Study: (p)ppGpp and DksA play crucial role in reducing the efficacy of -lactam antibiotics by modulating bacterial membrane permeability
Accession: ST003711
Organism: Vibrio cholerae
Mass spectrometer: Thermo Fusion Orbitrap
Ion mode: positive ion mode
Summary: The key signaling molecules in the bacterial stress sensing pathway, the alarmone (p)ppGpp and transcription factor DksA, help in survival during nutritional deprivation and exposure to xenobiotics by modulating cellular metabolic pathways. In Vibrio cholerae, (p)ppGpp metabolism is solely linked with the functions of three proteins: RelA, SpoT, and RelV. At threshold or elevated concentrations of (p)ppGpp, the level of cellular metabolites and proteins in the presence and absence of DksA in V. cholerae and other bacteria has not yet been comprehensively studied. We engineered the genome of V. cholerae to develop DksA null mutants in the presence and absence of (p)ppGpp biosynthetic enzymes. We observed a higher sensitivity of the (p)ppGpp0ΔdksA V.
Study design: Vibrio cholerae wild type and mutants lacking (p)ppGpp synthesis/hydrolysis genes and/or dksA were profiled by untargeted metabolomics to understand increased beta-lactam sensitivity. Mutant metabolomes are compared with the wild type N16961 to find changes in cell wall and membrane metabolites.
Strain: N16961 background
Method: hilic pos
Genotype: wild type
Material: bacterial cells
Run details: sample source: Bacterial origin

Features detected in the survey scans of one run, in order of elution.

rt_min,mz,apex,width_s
5.75,374.6861,6.7e3,14
5.75,199.2056,6.7e3,32
5.75,133.0860,6.6e3,32
5.75,225.2074,6.0e3,25
5.75,483.0760,5.7e3,12
5.78,196.9524,4.8e4,36
5.78,120.9663,4.8e4,41
5.78,206.0481,4.7e4,7
5.78,213.2074,4.1e4,44
5.78,142.0350,2.6e4,57
5.78,220.9015,1.9e4,53
5.78,184.0455,1.7e4,30
5.78,278.9519,1.6e4,28
5.78,112.1122,1.6e4,48
5.78,73.0762,1.5e4,50
5.78,170.1288,1.1e4,89
5.78,376.6837,9.5e3,28
5.78,158.9965,9.0e3,28
5.78,112.9785,8.9e3,52
5.78,127.0979,8.2e3,27
5.78,537.1657,7.8e3,28
5.78,166.0542,7.1e3,27
5.78,216.2201,6.8e3,34
5.78,215.8446,6.7e3,32
5.78,296.9277,6.6e3,20
5.78,164.1363,6.6e3,11
5.78,217.1183,6.2e3,9
5.81,96.9219,4.3e4,172
5.81,127.1231,3.7e4,43
5.81,534.2771,3.6e4,9
5.81,236.9153,3.4e4,32
5.81,98.9755,2.7e4,48
5.81,104.9924,1.9e4,36
5.81,158.0965,1.5e4,307
5.81,167.0485,1.5e4,50
5.81,316.9204,1.4e4,21
5.81,332.8943,1.3e4,25
5.81,300.7534,1.2e4,34
5.81,228.8180,1.1e4,34
5.81,572.2330,8.3e3,7
5.81,423.6659,8.1e3,12
5.81,185.0214,7.8e3,27
5.81,320.7223,7.7e3,18
5.81,192.0689,7.4e3,23
5.81,75.0554,7.1e3,23
5.81,382.2216,7.0e3,12
5.81,392.6575,6.8e3,12
5.81,139.1482,6.7e3,28
5.81,334.3034,6.3e3,11
5.81,344.8176,6.0e3,21
5.81,540.5175,5.9e3,11
5.84,160.9014,8.1e4,21
5.84,229.1547,2.8e4,7
5.84,199.1917,2.5e4,44
5.84,236.1493,2.2e4,7
5.84,180.9784,1.9e4,30
5.84,244.7920,1.8e4,34
5.84,226.8208,1.6e4,36
5.84,222.1125,1.4e4,65
5.84,199.0390,1.4e4,46
5.84,202.9693,1.2e4,27
5.84,362.1922,1.1e4,14
5.84,246.8405,1.1e4,50
5.84,400.6705,9.7e3,16
5.84,310.7639,8.7e3,12
5.84,382.6990,8.7e3,14
5.84,308.7666,8.6e3,21
5.84,326.7380,7.9e3,14
5.84,141.1387,7.4e3,32
5.84,81.0700,6.9e3,20
5.84,147.1686,6.2e3,20
5.84,188.1281,6.2e3,20
5.84,231.2180,6.0e3,28
5.87,141.1135,6.6e4,9
5.87,178.8734,3.9e4,25
5.87,223.1190,3.3e4,11
5.87,227.2230,3.2e4,69
5.87,78.9558,2.0e4,20
5.87,98.9190,1.8e4,41
5.87,316.7273,1.8e4,27
5.87,304.7427,1.6e4,34
5.87,302.7507,1.5e4,34
5.87,262.9121,1.4e4,9
5.87,162.8995,1.2e4,23
5.87,384.6964,1.2e4,20
5.87,250.8079,1.0e4,20
5.87,332.1817,9.6e3,12
5.87,324.7405,8.8e3,14
5.87,235.9206,8.7e3,32
5.87,152.8883,7.2e3,11
5.87,244.2496,6.7e3,20
5.87,329.1726,6.5e3,20
5.87,205.0859,6.4e3,14
5.87,458.6290,6.4e3,9
5.90,207.0975,3.3e4,7
5.90,242.7948,2.7e4,32
5.90,251.9672,1.7e4,7
5.90,318.7247,1.5e4,34
5.90,168.8622,1.5e4,18
5.90,542.0684,1.3e4,7
